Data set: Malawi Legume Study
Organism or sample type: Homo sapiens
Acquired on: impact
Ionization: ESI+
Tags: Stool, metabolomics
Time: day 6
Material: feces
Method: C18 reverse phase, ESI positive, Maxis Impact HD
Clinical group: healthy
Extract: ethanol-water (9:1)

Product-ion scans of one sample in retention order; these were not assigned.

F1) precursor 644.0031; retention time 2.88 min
153.9923 83
174.8772 62
185.0594 62
227.1100 83
231.0662 55
270.9586 64
306.9486 64
316.1708 57
337.1949 64
383.9948 57
409.0668 60
436.0466 72
482.7833 72
486.4457 60
507.8637 64
526.1879 74
537.6867 67
543.2855 67
558.0192 72
578.9678 74
583.6993 72
583.9203 72
585.7788 57
586.7320 81
598.5648 88
601.7390 69
607.1969 76
610.8338 72
614.7102 67
621.2554 57
622.0255 72
632.9694 67
641.0006 64
641.6118 60
642.2548 62
644.0119 999

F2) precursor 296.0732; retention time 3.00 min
88.0462 39
94.0697 42
99.0614 39
108.0515 73
130.0466 38
134.0667 287
136.0816 118
141.8486 59
146.0788 56
152.0226 38
152.0806 42
162.0682 88
163.0688 42
170.9555 39
178.0402 59
188.0871 105
194.0379 68
195.0386 53
198.0294 247
199.1061 35
201.0213 33
214.1247 50
230.0912 33
236.0533 39
249.2254 36
255.1211 47
261.2300 32
268.0630 53
268.9590 46
270.0349 55
281.2091 38
284.9132 42
288.1479 38
293.0579 36
294.1484 36
296.0701 999

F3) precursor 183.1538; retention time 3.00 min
80.9237 31
85.0732 40
100.0846 55
113.9704 113
115.9835 37
117.9831 34
141.9661 34
155.9679 37
156.1443 999
157.0561 31
157.1429 27
159.9784 52
171.0128 29
176.9819 29
177.9797 47
179.0247 58
183.1526 414

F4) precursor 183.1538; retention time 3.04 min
85.0704 76
90.9593 39
97.9719 34
113.9700 21
118.0308 25
133.0579 27
141.9633 55
150.0103 26
156.1432 999
157.1450 43
159.9756 150
176.9871 31
183.1543 703

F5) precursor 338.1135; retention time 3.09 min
98.9934 589
107.0538 512
110.0719 564
120.0794 666
129.1080 512
135.0268 512
155.9831 743
191.1044 512
197.2265 640
226.0298 564
236.0720 538
255.9433 564
261.2407 589
269.1229 974
283.0205 640
285.1289 819
287.8035 692
295.0477 461
299.0243 922
302.1432 564
308.0275 999
312.9373 589
314.8999 487
316.2122 512
321.9210 666
336.2138 512

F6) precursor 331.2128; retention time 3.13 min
130.0669 58
149.0658 70
158.9994 55
174.0400 52
196.9904 79
200.0070 76
216.8796 91
224.9620 76
230.0175 88
232.9281 137
241.1011 188
243.0327 49
258.9193 91
262.1141 97
265.0834 94
266.9129 91
271.1532 85
283.0907 61
291.1358 106
298.0149 76
300.1891 64
304.1085 64
308.0854 52
313.1718 61
313.7784 73
317.1756 64
320.1588 85
320.8646 58
325.1575 100
329.1387 67
329.1747 118
331.2119 999

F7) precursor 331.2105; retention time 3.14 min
83.9832 52
95.0961 54
98.0669 42
104.0596 81
108.0887 59
129.1052 61
130.0518 52
149.0649 106
165.9666 66
170.9933 47
176.9425 44
178.0896 42
203.0277 74
204.9550 42
206.0320 52
207.1407 44
211.0396 47
225.0711 47
237.0305 54
237.1363 54
242.0810 71
248.0141 54
251.1801 47
255.0997 47
260.2543 39
271.9677 64
276.9189 86
283.0341 76
301.1133 49
305.1558 47
307.9549 125
308.8846 59
312.6794 66
329.0916 59
329.1910 150
331.2122 999

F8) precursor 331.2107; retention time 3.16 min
85.0363 89
88.0520 142
146.9969 68
159.0992 95
173.0163 83
203.0884 56
204.0219 74
205.0780 62
210.9172 50
220.0688 50
233.0352 56
236.9304 62
240.0214 142
244.0939 68
251.0866 80
256.1664 47
269.9486 71
272.1744 83
280.8948 92
289.9936 50
293.9946 53
298.1325 74
301.1280 53
301.1707 92
309.8876 74
318.0945 62
331.2107 999

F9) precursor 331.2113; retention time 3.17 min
95.0381 55
98.1012 57
128.9605 86
129.0983 92
163.1556 55
171.0998 52
192.8869 49
195.0273 86
197.0846 57
202.0920 66
232.0750 72
248.9445 52
254.0547 60
255.9158 55
259.0320 72
266.9118 83
277.9560 86
281.9521 80
283.1091 57
299.9450 72
308.9410 92
310.1453 63
313.1803 77
318.0809 55
318.7238 100
323.1125 63
328.6512 60
329.1919 118
331.2105 999

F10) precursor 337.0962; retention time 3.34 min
95.0939 687
134.0818 687
141.1056 687
173.0714 531
178.8840 656
180.0351 718
187.0904 718
191.1137 718
195.9765 843
198.9528 624
199.0665 687
206.0322 780
253.9536 749
263.0581 999
276.0031 624
279.0925 687
288.2523 812
288.9525 500
306.0887 593
312.1882 874
326.0283 874
330.9207 593
335.2072 656

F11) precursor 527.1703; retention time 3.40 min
120.0724 80
225.0988 120
245.0483 98
250.0803 86
271.0770 89
292.1224 117
303.0742 123
330.9336 98
334.0952 83
335.1195 83
336.1673 80
337.1135 74
341.3047 92
345.2242 83
347.1064 98
351.1309 92
366.1740 264
368.0955 92
379.8434 98
381.1561 86
420.0449 83
425.2068 105
432.9723 86
449.8809 74
450.9688 71
459.4353 83
468.7433 71
469.1978 74
477.0403 74
477.5194 86
488.1487 83
489.2220 83
501.9790 77
525.1600 129
525.3035 86
527.1727 999

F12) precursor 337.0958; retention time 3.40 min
84.9677 463
150.0917 426
185.0709 407
186.9607 370
216.1266 536
247.0914 389
249.0651 333
249.9173 426
250.7746 518
250.9968 426
266.8721 296
268.9572 647
276.7977 389
281.1921 296
287.1165 407
298.1353 647
311.9902 315
313.2046 832
317.8039 592
319.2074 315
331.2159 999
332.2209 352
